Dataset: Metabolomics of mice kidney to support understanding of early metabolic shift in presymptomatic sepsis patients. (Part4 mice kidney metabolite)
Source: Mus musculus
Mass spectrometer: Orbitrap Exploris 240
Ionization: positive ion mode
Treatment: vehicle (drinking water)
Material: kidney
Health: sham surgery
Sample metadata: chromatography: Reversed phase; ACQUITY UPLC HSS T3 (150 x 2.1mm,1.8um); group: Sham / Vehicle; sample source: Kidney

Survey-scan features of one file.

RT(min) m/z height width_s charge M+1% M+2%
7.37 703.370 1.9e6 3 3 92 -
7.37 703.482 1.9e6 3 3 68 -
7.37 633.233 1.7e6 3 - - -
7.37 775.966 1.6e6 3 3 76 -
7.37 198.149 1.2e6 3 - - -
7.37 698.469 1.2e6 3 - - -
7.37 698.569 1.2e6 3 - - -
7.37 633.335 1.2e6 3 - - -
7.37 791.040 1.1e6 3 2 132 -
7.37 633.133 1.1e6 3 - - -
7.37 872.959 1.1e6 3 - - -
7.37 698.670 9.7e5 3 - - -
7.37 872.709 9.0e5 3 2 87 -
7.37 759.803 8.6e5 3 - - -
7.37 698.770 8.3e5 3 - - -
7.37 687.252 5.8e5 3 - - -
7.38 745.391 3.7e6 3 - - -
7.38 838.439 3.0e6 4 - - -
7.38 838.565 2.8e6 3 - - -
7.38 745.280 2.5e6 3 3 100 -
7.38 838.691 2.5e6 3 - - -
7.38 792.752 2.3e6 4 - - -
7.38 745.725 2.2e6 3 - - -
7.38 792.082 2.1e6 3 - - -
7.38 753.106 2.0e6 3 - - -
7.38 838.315 2.0e6 3 2 77 -
7.38 648.343 1.7e6 3 - - -
7.38 671.053 1.7e6 3 - - -
7.38 753.248 1.5e6 3 - - -
7.38 752.820 1.4e6 3 - - -
7.38 753.391 1.4e6 3 - - -
7.38 703.259 1.3e6 3 3 161 -
7.38 838.186 1.3e6 3 - - -
7.38 670.853 1.3e6 3 - - -
7.38 743.596 1.3e6 3 - - -
7.38 670.953 1.3e6 3 - - -
7.38 878.287 1.3e6 3 3 111 -
7.38 659.093 1.2e6 3 - - -
7.38 743.497 1.2e6 3 - - -
7.38 958.216 1.2e6 3 - - -
7.38 775.855 1.2e6 3 3 133 -
7.38 768.184 1.1e6 3 - - -
7.38 765.682 1.1e6 3 - - -
7.38 765.398 1.0e6 5 - - -
7.38 698.369 1.0e6 3 - - -
7.38 904.330 1.0e6 3 - - -
7.38 660.373 8.5e5 3 3 150 -
7.38 743.396 8.1e5 3 - - -
7.38 958.499 7.6e5 3 - - -
7.38 826.104 7.6e5 4 - - -
7.38 872.837 7.5e5 3 - - -
7.38 794.639 5.0e5 3 - - -
7.39 842.335 3.6e6 3 3 86 -
7.39 689.457 3.5e6 3 - - -
7.39 322.210 3.4e6 3 - - -
7.39 758.103 3.3e6 3 2 92 -
7.39 300.228 3.3e6 3 - - -
7.39 792.640 3.2e6 3 - - -
7.39 689.366 3.1e6 3 - - -
7.39 891.343 2.9e6 3 - - -
7.39 689.640 2.8e6 3 - - -
7.39 842.223 2.8e6 3 3 128 -
7.39 713.477 2.8e6 3 - - -
7.39 891.218 2.8e6 3 2 58 -
7.39 689.549 2.6e6 3 - - -
7.39 842.780 2.4e6 3 - - -
7.39 891.468 2.4e6 3 - - -
7.39 255.207 2.3e6 3 - - -
7.39 689.276 2.3e6 3 - - -
7.39 648.525 2.2e6 3 - - -
7.39 891.093 1.9e6 3 2 104 -
7.39 648.433 1.8e6 3 - - -
7.39 737.609 1.8e6 3 - - -
7.39 758.003 1.8e6 3 - - -
7.39 842.111 1.7e6 3 - - -
7.39 947.627 1.7e6 3 - - -
7.39 689.730 1.6e6 3 - - -
7.39 947.376 1.5e6 3 - - -
7.39 947.745 1.5e6 3 - - -
7.39 737.387 1.5e6 3 3 77 -
7.39 671.153 1.4e6 3 - - -
7.39 648.616 1.4e6 3 - - -
7.39 713.677 1.3e6 3 1 62 -
7.39 714.577 1.2e6 4 - - -
7.39 890.969 1.1e6 3 - - -
7.39 892.964 1.1e6 4 - - -
7.39 737.501 1.0e6 3 - - -
7.39 793.865 9.7e5 2 1 80 -
7.39 853.816 9.4e5 3 3 147 -
7.39 763.400 9.2e5 5 - - -
7.39 623.237 8.6e5 3 - - -
7.39 854.815 7.7e5 4 - - -
7.39 826.327 7.1e5 3 - - -
7.39 760.399 7.1e5 3 - - -
7.40 685.460 2.8e6 5 - - -
7.40 243.088 2.6e6 3 - - -
7.40 623.512 2.1e6 7 - - -
7.40 623.419 2.0e6 3 - - -
7.40 254.173 1.9e6 3 - - -
7.40 623.328 1.6e6 3 - - -
7.40 947.500 1.5e6 3 2 63 -
7.40 623.601 1.5e6 3 - - -
7.40 183.138 1.2e6 3 - - -
7.40 687.858 1.0e6 3 - - -
7.40 632.087 1.0e6 3 - - -
7.40 95.085 9.1e5 3 - - -
7.40 764.063 7.6e5 5 - - -
7.40 691.152 6.9e5 3 - - -
7.40 863.956 5.4e5 3 - - -
7.41 856.572 3.5e6 7 1 36 -
7.41 868.798 2.0e6 3 - - -
7.41 744.831 1.6e6 5 3 121 -
7.41 764.287 1.4e6 5 - - -
7.41 903.508 1.0e6 3 - - -
7.41 97.076 6.8e5 47 - - -
7.41 779.705 6.7e5 4 - - -
7.41 788.308 6.1e5 3 - - -
7.42 685.961 3.9e6 5 - - -
7.42 709.979 1.7e6 2 - - -
7.42 788.532 1.6e6 3 - - -
7.42 780.013 1.5e6 3 - - -
7.42 788.419 1.5e6 2 - - -
7.42 764.175 1.3e6 3 - - -
7.42 685.359 8.5e5 3 - - -
7.42 859.323 8.2e5 3 - - -
7.43 556.408 3.9e6 3 - - -
7.43 905.354 3.9e6 3 - - -
7.43 905.479 3.7e6 3 - - -
7.43 724.786 3.6e6 3 - - -
7.43 724.385 3.6e6 3 2 92 -
7.43 905.604 3.4e6 3 - - -
7.43 857.324 3.2e6 5 - - -
7.43 658.714 3.2e6 3 - - -
7.43 658.806 2.7e6 3 - - -
7.43 724.285 2.4e6 4 - - -
7.43 905.229 2.3e6 3 2 81 -
7.43 847.943 2.3e6 3 - - -
7.43 804.648 2.3e6 3 3 222 -
7.43 767.950 2.0e6 4 - - -
7.43 658.622 1.7e6 3 - - -
7.43 658.896 1.3e6 3 - - -
7.43 863.688 1.0e6 3 - - -
7.43 905.854 9.2e5 3 - - -
7.44 753.840 3.8e6 3 - - -
7.44 777.739 3.6e6 3 - - -
7.44 702.666 3.4e6 5 - - -
7.44 637.062 2.9e6 3 - - -
7.44 637.153 2.9e6 3 - - -
7.44 700.968 2.6e6 3 - - -
7.44 780.405 2.6e6 3 3 109 -
7.44 702.566 2.5e6 2 - - -
7.44 848.068 2.4e6 4 - - -
7.44 754.062 2.2e6 3 - - -
7.44 784.062 2.1e6 3 - - -
7.44 847.819 2.0e6 3 2 73 -
7.44 784.174 1.9e6 5 - - -
7.44 700.066 1.8e6 3 - - -
7.44 812.458 1.7e6 3 - - -
7.44 776.408 1.6e6 3 - - -
7.44 754.174 1.4e6 3 - - -
7.44 754.285 1.3e6 3 - - -
7.44 740.392 1.3e6 4 - - -
7.44 934.309 1.2e6 3 - - -
7.44 969.076 1.1e6 3 - - -
7.45 780.516 3.4e6 3 - - -
7.45 820.186 3.4e6 3 - - -
7.45 543.295 2.8e6 3 3 143 -
7.45 877.954 2.8e6 3 - - -
7.45 874.830 2.8e6 3 - - -
7.45 784.286 2.3e6 3 - - -
7.45 820.436 2.2e6 3 - - -
7.45 878.078 2.1e6 3 - - -
7.45 780.851 2.0e6 3 - - -
7.45 878.206 1.9e6 3 - - -
7.45 732.602 1.7e6 3 - - -
7.46 645.034 3.7e6 3 - - -
7.46 887.971 3.6e6 3 - - -
7.46 761.401 2.7e6 7 2 81 -
7.48 761.262 3.9e6 5 - - -
7.48 748.018 3.4e6 3 - - -
7.48 774.038 3.3e6 3 - - -
7.48 624.018 3.0e6 3 - - -
7.49 803.850 3.9e6 3 - - -
7.49 639.860 3.5e6 3 3 182 -
7.49 767.430 3.5e6 3 - - -
7.49 786.617 3.4e6 5 - - -
7.49 935.522 3.1e6 3 - - -
7.49 776.516 1.4e6 5 - - -
7.50 759.825 3.2e6 3 - - -
7.50 562.908 2.5e6 3 - - -
7.50 655.515 1.6e6 3 - - -
7.51 551.601 3.2e6 3 - - -
7.52 894.461 2.2e6 3 - - -
7.52 737.393 2.1e6 6 - - -
7.53 797.844 3.8e6 6 - - -
7.53 930.644 3.2e6 3 3 145 -
7.53 798.410 3.0e6 3 - - -
7.53 698.486 2.6e6 2 - - -
7.54 784.040 2.8e6 4 - - -
7.55 783.839 3.3e6 4 - - -
7.55 664.204 1.7e6 3 - - -
7.55 783.438 1.5e6 3 - - -
7.56 793.454 1.2e6 3 - - -
7.56 701.395 1.1e6 3 - - -
7.57 158.027 9.4e5 3 - - -
7.59 823.252 2.5e6 3 - - -
7.59 686.211 2.3e6 3 - - -
7.59 823.453 2.3e6 3 - - -
7.59 823.052 2.2e6 3 - - -
7.59 214.180 2.2e6 3 - - -
7.59 823.652 1.8e6 3 - - -
7.59 686.044 1.5e6 3 3 116 -
7.59 782.408 9.4e5 4 - - -
7.60 929.027 3.4e6 3 2 94 -
7.60 287.149 2.2e6 3 - - -
7.60 929.778 1.8e6 3 - - -
7.60 928.777 1.8e6 3 - - -
7.60 798.684 1.2e6 3 - - -
7.60 747.821 1.1e6 3 - - -
7.61 798.957 2.8e6 3 - - -
7.61 798.867 2.6e6 3 - - -
7.61 878.652 2.3e6 2 - - -
7.61 878.753 2.2e6 3 - - -
7.61 592.678 2.2e6 2 - - -
7.61 711.012 2.2e6 3 - - -
7.61 710.811 2.1e6 3 - - -
7.61 798.775 2.0e6 3 - - -
7.61 878.552 1.8e6 3 2 85 -
7.61 799.048 1.8e6 3 - - -
7.61 711.213 1.8e6 3 - - -
7.61 799.141 1.8e6 3 - - -
7.61 710.610 1.3e6 3 - - -
7.61 878.954 1.2e6 5 - - -
7.62 669.620 9.4e5 3 - - -
7.63 804.465 3.4e6 3 - - -
7.63 804.214 2.9e6 3 2 59 -
7.63 803.963 1.8e6 3 - - -
7.64 831.455 1.8e6 3 - - -
7.64 831.656 1.4e6 3 - - -
7.65 592.405 1.4e6 3 - - -
7.65 686.874 1.4e6 3 - - -
7.65 381.254 1.3e6 3 - - -
7.65 816.847 1.1e6 3 - - -
7.65 829.051 5.6e5 6 - - -
7.66 824.250 3.9e6 3 - - -
7.66 824.650 3.8e6 3 - - -
7.66 711.897 3.5e6 3 - - -
7.66 91.118 3.2e6 3 - - -
7.66 692.532 3.1e6 3 - - -
7.66 824.850 3.0e6 3 - - -
7.66 692.365 2.9e6 3 3 95 -
7.66 830.836 2.9e6 3 - - -
7.66 75.932 2.8e6 3 - - -
7.66 586.326 2.7e6 3 - - -
7.66 854.074 2.7e6 3 - - -
7.66 687.543 2.5e6 3 - - -
7.66 87.044 2.4e6 3 - - -
7.66 830.636 2.4e6 3 - - -
7.66 853.873 2.4e6 3 - - -
7.66 854.276 2.2e6 3 - - -
7.66 824.048 1.8e6 3 1 73 -
7.66 75.987 1.6e6 3 - - -
7.66 830.436 1.5e6 3 - - -
7.66 586.470 1.3e6 3 - - -
7.66 75.913 1.2e6 3 - - -
7.66 205.143 1.2e6 3 - - -
7.66 692.199 1.1e6 3 - - -
7.66 817.250 8.6e5 3 - - -
7.66 854.673 8.3e5 5 - - -
7.67 711.730 2.5e6 3 3 105 -
7.67 332.161 2.1e6 3 - - -
7.67 854.475 1.7e6 3 - - -
7.67 711.562 9.8e5 3 - - -
7.67 337.116 9.0e5 3 - - -
7.67 315.134 5.9e5 3 - - -
7.67 828.853 5.5e5 5 - - -
7.69 685.192 3.5e6 3 - - -
7.69 856.238 3.4e6 4 2 63 -
7.69 685.393 3.1e6 3 - - -
7.69 821.974 2.9e6 3 2 59 -
7.69 756.761 2.6e6 3 - - -
7.69 822.225 2.5e6 3 - - -
7.69 685.593 2.4e6 3 - - -
7.69 648.939 2.2e6 2 - - -
7.69 855.990 2.1e6 3 2 134 -
7.69 648.796 2.0e6 3 - - -
7.69 684.992 2.0e6 3 - - -
7.69 648.653 2.0e6 3 - - -
7.69 756.595 1.7e6 5 3 122 -
7.69 685.794 1.6e6 3 - - -
7.69 757.096 1.5e6 2 - - -
7.69 649.082 1.2e6 3 - - -
7.69 384.296 1.0e6 4 - - -
7.69 163.075 8.0e5 3 - - -
7.69 367.269 7.0e5 4 - - -
7.70 821.721 1.2e6 3 - - -
7.71 259.238 1.5e6 3 - - -
7.71 297.204 3.6e5 7 - - -
7.72 217.122 1.7e6 3 - - -
7.72 233.117 4.2e5 3 - - -
7.73 299.062 1.2e6 4 - - -
7.74 378.213 1.2e6 3 - - -
7.74 495.224 8.9e5 3 - - -
7.74 113.060 8.3e5 3 - - -
7.75 810.780 1.8e6 3 - - -
7.75 781.815 7.7e5 5 - - -
7.76 175.148 3.4e6 3 - - -
7.76 107.049 3.2e6 3 - - -
7.76 891.558 2.6e6 3 - - -
7.76 810.508 2.5e6 3 - - -
7.76 229.180 2.5e6 4 - - -
7.76 810.690 2.4e6 3 - - -
7.76 891.357 2.2e6 3 2 56 -
7.76 810.598 2.0e6 3 - - -
7.76 810.416 2.0e6 4 - - -
7.76 891.458 1.8e6 4 - - -
7.76 298.178 1.6e6 3 - - -
7.76 810.871 1.6e6 2 - - -
7.76 810.325 1.5e6 3 - - -
7.76 266.152 1.5e6 3 - - -
7.76 891.660 1.4e6 4 - - -
7.76 243.195 1.3e6 3 - - -
7.76 890.143 1.2e6 4 - - -
7.76 762.837 1.1e6 4 - - -
7.76 242.212 1.0e6 3 - - -
7.76 891.257 9.3e5 3 2 168 -
7.76 177.055 9.2e5 3 - - -
7.76 227.212 6.5e5 3 - - -
7.76 95.085 6.4e5 5 - - -
7.76 743.132 6.4e5 3 - - -
7.76 249.149 6.4e5 7 - - -
7.76 810.965 6.3e5 3 - - -
7.76 730.741 4.1e5 3 - - -
7.76 97.101 3.6e5 3 - - -
7.78 821.671 1.9e6 4 - - -
7.78 762.909 1.8e6 3 - - -
7.78 109.101 1.8e6 3 - - -
7.78 821.594 1.7e6 4 - - -
7.78 821.748 1.4e6 4 - - -
7.78 821.440 1.3e6 3 - - -
7.78 821.362 1.2e6 3 - - -
7.78 889.894 1.1e6 3 - - -
7.78 821.825 9.8e5 4 - - -
7.78 890.057 8.1e5 4 - - -
7.78 762.768 5.8e5 3 - - -
7.78 127.112 5.6e5 3 - - -
7.78 712.048 5.1e5 4 - - -
7.79 762.979 1.3e6 3 - - -
7.79 889.977 9.0e5 4 - - -
7.79 241.178 8.2e5 3 - - -
7.79 712.182 5.9e5 5 - - -
7.79 763.051 5.5e5 5 - - -
7.79 255.159 5.2e5 4 - - -
7.79 90.977 4.0e5 68 - - -
7.79 931.158 3.4e5 3 - - -
7.80 859.840 1.1e6 3 - - -
7.80 859.606 6.9e5 3 - - -
7.80 798.352 5.5e5 3 - - -
7.80 155.107 5.5e5 8 - - -
7.80 660.535 4.9e5 3 - - -
7.80 931.409 4.6e5 4 - - -
7.80 236.907 3.6e5 65 - - -
7.81 859.765 7.4e5 5 - - -
7.81 346.223 7.3e5 3 - - -
7.81 859.916 7.2e5 3 - - -
7.81 798.566 6.8e5 3 - - -
7.81 798.283 5.7e5 3 - - -
7.81 859.995 5.4e5 5 - - -
7.81 798.640 4.0e5 3 - - -
7.81 745.326 3.9e5 5 - - -
7.81 219.138 3.6e5 4 - - -
7.81 217.143 3.1e5 3 - - -
7.82 175.112 7.9e5 3 - - -
7.82 798.493 7.5e5 5 - - -
7.82 859.684 7.1e5 4 - - -
7.82 191.164 5.6e5 3 - - -
7.83 224.062 3.4e6 3 - - -
7.83 225.061 2.7e6 3 - - -
7.83 448.218 1.8e6 3 - - -
7.83 225.043 1.0e6 3 - - -
7.83 798.422 7.2e5 5 - - -
7.83 264.055 6.7e5 3 - - -
7.83 237.079 6.6e5 3 - - -
7.83 265.053 5.8e5 3 - - -
7.83 215.164 3.7e5 5 - - -
7.84 170.154 7.3e5 3 - - -
7.84 237.157 6.8e5 3 - - -
7.84 240.196 5.1e5 3 - - -
7.85 265.104 8.8e5 3 - - -
7.85 237.147 5.1e5 5 - - -
7.85 308.170 4.0e5 3 - - -
7.86 102.091 2.9e5 4 - - -
7.87 163.133 2.9e5 86 - - -
7.88 252.997 3.0e6 3 - - -
7.88 174.992 1.4e6 3 - - -
7.88 534.255 9.9e5 3 - - -
7.88 350.987 8.0e5 3 - - -
7.88 348.990 7.2e5 3 - - -
7.88 254.994 4.9e5 3 - - -
7.88 98.984 4.9e5 3 - - -
